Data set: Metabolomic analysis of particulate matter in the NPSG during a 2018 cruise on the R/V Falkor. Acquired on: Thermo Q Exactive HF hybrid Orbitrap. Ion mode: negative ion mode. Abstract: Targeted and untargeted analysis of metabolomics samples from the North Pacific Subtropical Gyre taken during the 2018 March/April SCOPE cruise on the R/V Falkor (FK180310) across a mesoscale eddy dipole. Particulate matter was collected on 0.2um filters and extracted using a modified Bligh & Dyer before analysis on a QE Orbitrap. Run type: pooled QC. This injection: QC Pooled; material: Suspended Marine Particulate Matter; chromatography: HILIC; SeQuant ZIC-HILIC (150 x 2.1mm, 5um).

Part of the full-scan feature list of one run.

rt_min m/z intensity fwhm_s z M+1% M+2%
1.90 145.086 1.1e5 8 - - -
1.90 239.140 1.1e5 4 - - -
1.91 189.113 1.6e5 17 - - -
1.93 111.055 2.3e5 12 - - -
1.93 315.146 2.2e5 35 - - -
1.93 107.024 2.2e5 16 - - -
1.93 186.078 1.7e5 7 - - -
1.93 345.156 1.4e5 70 - - -
1.93 207.012 1.2e5 4 - - -
1.93 393.214 1.1e5 11 - - -
1.93 172.062 1.0e5 7 - - -
1.95 110.035 2.3e5 15 - - -
1.95 158.911 1.7e5 7 - - -
1.95 409.868 1.2e5 13 - - -
1.95 336.889 1.2e5 12 - - -
1.96 61.998 2.0e5 18 - - -
1.96 373.187 1.5e5 44 - - -
1.96 359.172 1.5e5 8 - - -
1.96 115.003 8.6e4 6 - - -
1.98 130.040 4.4e5 8 - - -
1.98 131.035 4.2e5 8 - - -
1.98 118.040 4.1e5 7 - - -
1.98 171.102 3.6e5 26 - - -
1.98 61.009 2.0e5 17 - - -
1.98 278.133 1.9e5 11 - - -
1.98 144.056 1.3e5 7 - - -
1.99 200.173 1.4e5 10 - - -
1.99 206.950 1.1e5 7 - - -
2.01 87.008 6.3e5 186 - - -
2.01 277.166 1.4e5 21 - - -
2.01 299.114 1.2e5 14 - - -
2.01 137.060 9.9e4 11 - - -
2.02 185.082 5.6e5 17 - - -
2.02 183.102 1.2e5 14 - - -
2.02 169.086 1.2e5 25 - - -
2.02 123.044 1.0e5 22 - - -
2.02 77.968 8.0e4 6 - - -
2.04 219.124 4.6e5 5 - - -
2.04 291.145 4.5e5 13 - - -
2.04 217.108 4.0e5 27 - - -
2.04 187.097 3.5e5 105 - - -
2.04 157.086 2.6e5 12 - - -
2.04 61.009 1.9e5 18 - - -
2.04 287.114 1.8e5 44 - - -
2.04 285.135 1.6e5 15 - - -
2.04 125.060 1.4e5 29 - - -
2.05 245.103 5.4e5 9 - - -
2.05 335.172 4.9e5 5 - - -
2.05 243.124 4.5e5 80 - - -
2.05 201.077 4.1e5 15 - - -
2.05 237.125 3.8e5 24 - - -
2.05 261.135 2.7e5 9 - - -
2.05 247.119 2.1e5 14 - - -
2.05 303.145 1.9e5 32 - - -
2.05 227.093 1.9e5 18 - - -
2.05 191.092 1.4e5 32 - - -
2.05 131.070 1.2e5 13 - - -
2.05 283.119 9.9e4 7 - - -
2.07 233.103 3.3e5 35 - - -
2.07 139.076 1.0e5 13 - - -
2.07 197.082 7.5e4 7 - - -
2.08 157.051 3.3e5 11 - - -
2.08 173.082 2.6e5 9 - - -
2.08 205.108 1.8e5 9 - - -
2.08 127.075 1.6e5 15 - - -
2.08 235.082 1.6e5 28 - - -
2.10 275.151 2.7e5 16 - - -
2.10 132.983 1.7e5 35 - - -
2.10 247.082 1.3e5 25 - - -
2.10 96.056 1.3e5 8 - - -
2.10 185.045 1.1e5 8 - - -
2.11 235.119 3.6e5 33 - - -
2.11 122.035 1.4e5 6 - - -
2.11 169.050 1.1e5 8 - - -
2.11 162.085 1.1e5 14 - - -
2.13 143.071 4.3e5 69 - - -
2.13 101.060 3.8e5 46 - - -
2.13 257.939 2.2e5 10 - - -
2.13 74.024 1.8e5 7 - - -
2.13 186.078 1.3e5 7 - - -
2.13 150.055 1.3e5 16 - - -
2.13 125.035 1.2e5 9 - - -
2.13 405.214 1.1e5 7 - - -
2.13 143.034 9.7e4 10 - - -
2.14 127.039 4.3e5 131 - - -
2.14 231.087 4.2e5 31 - - -
2.14 301.130 1.5e5 28 - - -
2.14 60.016 1.4e5 71 - - -
2.14 162.067 1.4e5 10 - - -
2.14 319.140 1.2e5 17 - - -
2.14 293.161 1.2e5 17 - - -
2.14 243.160 1.1e5 24 - - -
2.14 183.066 9.4e4 17 - - -
2.16 129.055 6.2e5 37 - - -
2.16 97.065 3.8e5 19 - - -
2.16 171.067 3.4e5 9 - - -
2.16 60.957 3.1e5 66 - - -
2.16 305.125 2.3e5 21 - - -
2.16 227.458 2.0e5 17 - - -
2.16 61.009 1.8e5 18 - - -
2.16 110.035 1.3e5 5 - - -
2.16 138.019 1.1e5 31 - - -
2.16 102.055 9.3e4 8 - - -
2.16 108.019 7.8e4 5 - - -
2.17 201.113 2.7e5 77 - - -
2.17 187.061 2.4e5 26 - - -
2.17 103.039 1.8e5 121 - - -
2.17 89.023 1.4e5 21 - - -
2.17 71.013 1.2e5 9 - - -
2.19 128.034 2.1e5 75 - - -
2.19 60.974 1.9e5 15 - - -
2.19 198.078 1.3e5 7 - - -
2.19 100.039 1.2e5 8 - - -
2.19 292.906 1.1e5 12 - - -
2.20 134.960 1.3e5 21 - - -
2.22 239.140 1.3e5 13 - - -
2.23 147.066 1.7e5 23 - - -
2.23 111.044 1.7e5 44 - - -
2.25 307.140 2.8e5 22 - - -
2.25 61.036 2.7e5 52 - - -
2.25 119.034 1.6e5 47 - - -
2.25 209.045 1.4e5 16 - - -
2.25 169.086 1.3e5 9 - - -
2.25 112.985 1.2e5 13 - - -
2.25 321.156 1.1e5 11 - - -
2.25 96.969 1.0e5 13 - - -
2.27 203.056 1.6e5 20 - - -
2.27 352.895 1.1e5 8 - - -
2.28 76.990 3.4e5 31 - - -
2.28 160.911 1.3e5 10 - - -
2.28 111.019 1.0e5 11 - - -
2.30 116.928 4.8e5 70 - - -
2.30 131.035 3.1e5 5 - - -
2.30 130.040 2.5e5 18 - - -
2.30 176.843 2.2e5 15 - - -
2.30 156.942 2.1e5 53 - - -
2.30 122.035 2.0e5 9 - - -
2.30 95.024 1.8e5 19 - - -
2.31 206.075 1.4e5 20 - - -
2.31 172.976 1.2e5 8 - - -
2.31 153.091 1.0e5 23 - - -
2.31 215.165 1.0e5 12 - - -
2.33 124.051 1.7e5 16 - - -
2.34 61.017 5.6e5 15 - - -
2.34 124.998 1.3e5 30 - - -
2.36 68.013 5.5e5 5 - - -
2.36 65.013 5.4e5 14 - - -
2.36 114.935 5.2e5 17 - - -
2.36 92.024 4.7e5 4 - - -
2.36 82.040 4.5e5 7 - - -
2.36 65.997 4.1e5 6 - - -
2.36 66.009 3.8e5 6 - - -
2.36 136.051 3.3e5 6 - - -
2.36 123.055 3.2e5 13 - - -
2.36 150.067 2.8e5 7 - - -
2.36 163.062 2.4e5 10 - - -
2.36 114.019 2.2e5 28 - - -
2.36 110.035 2.0e5 13 - - -
2.36 96.008 1.6e5 17 - - -
2.37 117.055 1.7e5 47 - - -
2.37 74.024 1.2e5 11 - - -
2.37 260.123 9.1e4 10 - - -
2.39 418.867 1.4e5 19 - - -
2.39 124.001 1.2e5 32 - - -
2.39 122.060 1.2e5 32 - - -
2.39 301.166 1.1e5 9 - - -
2.39 77.968 9.1e4 8 - - -
2.39 182.955 9.0e4 7 - - -
2.40 74.990 1.7e5 8 - - -
2.42 118.040 2.6e5 12 - - -
2.42 60.974 1.4e5 9 - - -
2.42 311.169 1.2e5 15 - - -
2.42 142.962 1.1e5 21 - - -
2.43 60.870 6.1e5 7 - - -
2.43 227.453 2.1e5 32 - - -
2.43 312.902 1.9e5 79 - - -
2.43 222.915 1.0e5 19 - - -
2.45 189.113 1.1e5 19 - - -
2.45 117.018 1.1e5 33 - - -
2.45 105.935 8.7e4 7 - - -
2.48 121.028 4.6e5 10 - - -
2.48 261.135 1.2e5 25 - - -
2.48 268.925 1.2e5 12 - - -
2.50 336.328 1.4e5 27 - - -
2.50 227.092 1.2e5 13 - - -
2.51 61.001 4.3e5 3 - - -
2.53 199.134 1.1e5 15 - - -
2.53 345.156 1.1e5 12 - - -
2.54 61.009 1.8e5 18 - - -
2.54 186.113 9.1e4 5 - - -
2.59 165.019 1.2e5 6 - - -
2.59 247.082 1.1e5 10 - - -
2.60 60.870 5.7e5 7 - - -
2.60 347.172 2.8e5 18 - - -
2.60 287.114 1.3e5 30 - - -
2.62 168.004 3.1e5 16 - - -
2.64 301.166 1.4e5 25 - - -
2.65 82.040 3.7e5 11 - - -
2.65 111.019 1.6e5 18 - - -
2.65 325.185 1.2e5 24 - - -
2.65 138.019 8.4e4 5 - - -
2.67 60.967 6.3e5 4 - - -
2.67 65.013 3.5e5 12 - - -
2.67 61.027 3.0e5 9 - - -
2.67 171.067 2.4e5 8 - - -
2.67 95.024 1.9e5 12 - - -
2.67 277.166 1.8e5 10 - - -
2.67 124.051 1.6e5 17 - - -
2.67 60.976 1.4e5 13 - - -
2.67 64.000 1.3e5 12 - - -
2.67 146.071 1.2e5 8 - - -
2.67 122.035 1.1e5 16 - - -
2.67 405.214 1.1e5 18 - - -
2.67 137.035 1.0e5 8 - - -
2.68 124.990 2.6e5 23 - - -
2.68 61.004 2.2e5 26 - - -
2.68 222.915 1.5e5 14 - - -
2.68 200.173 1.5e5 18 - - -
2.68 125.899 1.3e5 21 - - -
2.68 299.114 1.1e5 11 - - -
2.68 260.123 8.9e4 13 - - -
2.70 169.086 1.5e5 25 - - -
2.70 261.098 1.2e5 6 - - -
2.70 125.060 1.1e5 8 - - -
2.70 319.141 1.1e5 15 - - -
2.70 203.056 9.4e4 10 - - -
2.71 400.868 2.6e5 21 - - -
2.71 96.959 2.0e5 22 - - -
2.71 111.044 1.4e5 8 - - -
2.71 257.939 1.3e5 13 - - -
2.71 349.187 1.1e5 13 - - -
2.71 197.082 7.4e4 6 - - -
2.73 125.035 1.3e5 59 - - -
2.74 72.008 1.6e5 27 - - -
2.74 97.040 1.1e5 7 - - -
2.74 213.113 9.0e4 6 - - -
2.76 243.088 1.7e5 45 - - -
2.76 166.050 1.4e5 86 - - -
2.76 215.165 1.4e5 156 - - -
2.76 127.075 1.3e5 18 - - -
2.76 105.935 9.6e4 8 - - -
2.76 313.130 8.7e4 5 - - -
2.77 61.027 2.3e5 7 - - -
2.77 111.055 2.3e5 27 - - -
2.77 83.049 1.7e5 61 - - -
2.79 389.182 1.6e5 18 - - -
2.79 449.240 1.2e5 16 - - -
2.80 352.895 1.4e5 8 - - -
2.80 283.119 1.0e5 16 - - -
2.82 61.009 2.0e5 54 - - -
2.82 60.974 1.9e5 9 - - -
2.83 247.119 1.4e5 24 - - -
2.83 311.169 1.3e5 27 - - -
2.85 171.067 3.3e5 6 - - -
2.85 121.051 2.8e5 6 - - -
2.85 105.045 2.8e5 16 - - -
2.85 562.875 1.2e5 25 - - -
2.85 329.161 1.2e5 32 - - -
2.85 231.124 1.0e5 13 - - -
2.86 130.040 2.9e5 18 - - -
2.86 198.078 1.4e5 6 - - -
2.86 389.218 9.8e4 5 - - -
2.86 146.071 9.0e4 9 - - -
2.88 100.039 1.5e5 48 - - -
2.88 227.202 1.3e5 48 - - -
2.88 205.108 1.3e5 22 - - -
2.89 373.187 1.4e5 75 - - -
2.91 96.969 1.2e5 9 - - -
2.93 60.870 6.3e5 5 - - -
2.93 124.998 1.4e5 39 - - -
2.93 60.974 1.2e5 11 - - -
2.93 349.188 1.1e5 10 - - -
2.94 299.151 1.8e5 54 - - -
2.94 357.193 1.3e5 12 - - -
2.94 186.113 9.5e4 5 - - -
2.96 405.214 1.5e5 30 - - -
2.96 293.125 1.4e5 7 - - -
2.96 165.019 1.4e5 8 - - -
2.96 346.872 1.2e5 5 - - -
2.97 123.044 1.3e5 10 - - -
3.00 257.939 2.1e5 15 - - -
3.00 203.056 1.0e5 7 - - -
3.02 123.901 2.9e5 53 - - -
3.02 60.978 1.6e5 31 - - -
3.02 389.182 1.3e5 15 - - -
3.03 137.035 2.8e5 23 - - -
3.03 125.899 1.4e5 33 - - -
3.05 61.017 5.3e5 10 - - -
3.05 196.910 2.8e5 19 - - -
3.05 166.050 1.2e5 9 - - -
3.05 365.182 7.7e4 11 - - -
3.06 96.976 3.5e5 113 - - -
3.06 61.027 3.1e5 25 - - -
3.06 60.957 2.1e5 17 - - -
3.06 363.167 1.6e5 85 - - -
3.06 293.161 1.6e5 10 - - -
3.06 217.072 1.6e5 95 - - -
3.06 127.075 1.3e5 7 - - -
3.06 393.214 1.2e5 7 - - -
3.06 346.872 1.2e5 7 - - -
3.09 116.933 4.2e5 204 - - -
3.09 126.904 1.8e5 16 - - -
3.09 93.045 1.5e5 20 - - -
3.09 189.113 1.1e5 12 - - -
3.11 130.040 3.8e5 9 - - -
3.11 131.035 3.2e5 8 - - -
3.11 133.051 2.7e5 12 - - -
3.11 239.140 1.4e5 28 - - -
3.11 185.118 1.2e5 35 - - -
3.12 560.876 3.2e5 36 - - -
3.12 60.974 1.7e5 16 - - -
3.12 191.092 1.4e5 46 - - -
3.12 261.098 1.3e5 43 - - -
3.12 169.069 1.0e5 12 - - -
3.14 146.072 1.3e5 9 - - -
3.14 183.102 8.0e4 5 - - -
3.15 60.870 6.1e5 10 - - -
3.15 154.947 2.2e5 31 - - -
3.15 200.173 1.5e5 24 - - -
3.15 311.169 1.4e5 24 - - -
3.15 74.024 1.2e5 13 - - -
3.15 150.055 8.5e4 10 - - -
3.17 65.013 5.0e5 14 - - -
3.17 92.024 4.6e5 8 - - -
3.17 68.013 4.2e5 9 - - -
3.17 134.035 3.7e5 7 - - -
3.17 148.051 3.6e5 11 - - -
3.17 150.066 2.9e5 5 - - -
3.17 163.062 2.8e5 9 - - -
3.17 186.078 2.8e5 17 - - -
3.17 136.051 2.6e5 13 - - -
3.17 122.035 2.5e5 19 - - -
3.17 99.019 2.4e5 8 - - -
3.17 107.024 2.1e5 13 - - -
3.17 110.035 2.0e5 9 - - -
3.17 108.019 1.7e5 8 - - -
3.17 111.019 1.5e5 24 - - -
3.17 301.166 1.2e5 7 - - -
3.17 122.060 8.9e4 6 - - -
3.18 61.005 2.1e5 20 - - -
3.18 111.044 1.7e5 19 - - -
3.18 293.125 1.0e5 9 - - -
3.20 138.066 1.7e5 22 - - -
3.20 124.051 1.6e5 28 - - -
3.20 93.008 1.5e5 6 - - -
3.20 287.150 1.1e5 6 - - -
3.20 72.008 1.0e5 9 - - -
3.21 169.086 1.2e5 27 - - -
3.21 123.044 1.2e5 11 - - -
3.21 127.075 9.3e4 8 - - -
3.23 151.039 1.1e5 8 - - -
3.25 61.027 2.3e5 9 - - -
3.25 158.008 1.3e5 25 - - -
3.26 60.870 5.8e5 7 - - -
3.26 336.328 1.4e5 20 - - -
3.26 194.076 1.3e5 19 - - -
3.28 329.161 1.5e5 22 - - -
3.28 260.123 1.2e5 34 - - -
3.31 241.108 2.2e5 33 - - -
3.31 257.939 1.9e5 7 - - -
3.31 200.173 1.7e5 46 - - -
3.31 389.183 1.0e5 6 - - -
3.32 91.029 6.3e5 10 - - -
3.32 199.134 1.3e5 72 - - -
3.32 216.096 8.8e4 15 - - -
3.32 183.066 7.7e4 8 - - -
3.34 61.027 2.4e5 7 - - -
3.34 227.447 1.3e5 8 - - -
3.34 365.182 1.1e5 10 - - -
3.35 122.060 8.1e4 14 - - -
3.35 317.125 7.1e4 8 - - -
3.37 120.056 4.4e5 12 - - -
3.37 162.067 1.6e5 11 - - -
3.37 78.918 1.4e5 29 - - -
3.37 277.166 1.4e5 53 - - -
3.37 96.056 1.4e5 19 - - -
3.37 93.008 1.2e5 7 - - -
3.37 403.198 9.9e4 10 - - -
3.38 285.135 2.0e5 53 - - -
3.38 290.133 1.4e5 24 - - -
3.38 117.018 1.4e5 35 - - -
3.38 189.113 1.3e5 37 - - -
3.38 319.141 1.1e5 12 - - -
3.38 116.024 7.6e4 6 - - -
3.40 278.133 1.8e5 75 - - -
3.40 127.075 1.2e5 36 - - -
3.40 134.960 1.0e5 17 - - -
3.41 118.040 2.4e5 29 - - -
3.41 72.008 1.3e5 15 - - -
3.41 198.078 1.2e5 7 - - -
3.41 313.130 9.8e4 10 - - -
3.43 60.974 2.0e5 41 - - -
3.43 60.979 1.6e5 14 - - -
3.44 61.005 1.7e5 16 - - -
3.44 110.035 1.3e5 4 - - -
3.46 60.974 1.7e5 16 - - -
3.46 407.193 9.1e4 7 - - -
3.47 217.072 1.4e5 33 - - -
3.47 215.129 1.2e5 6 - - -
3.47 105.935 1.0e5 8 - - -
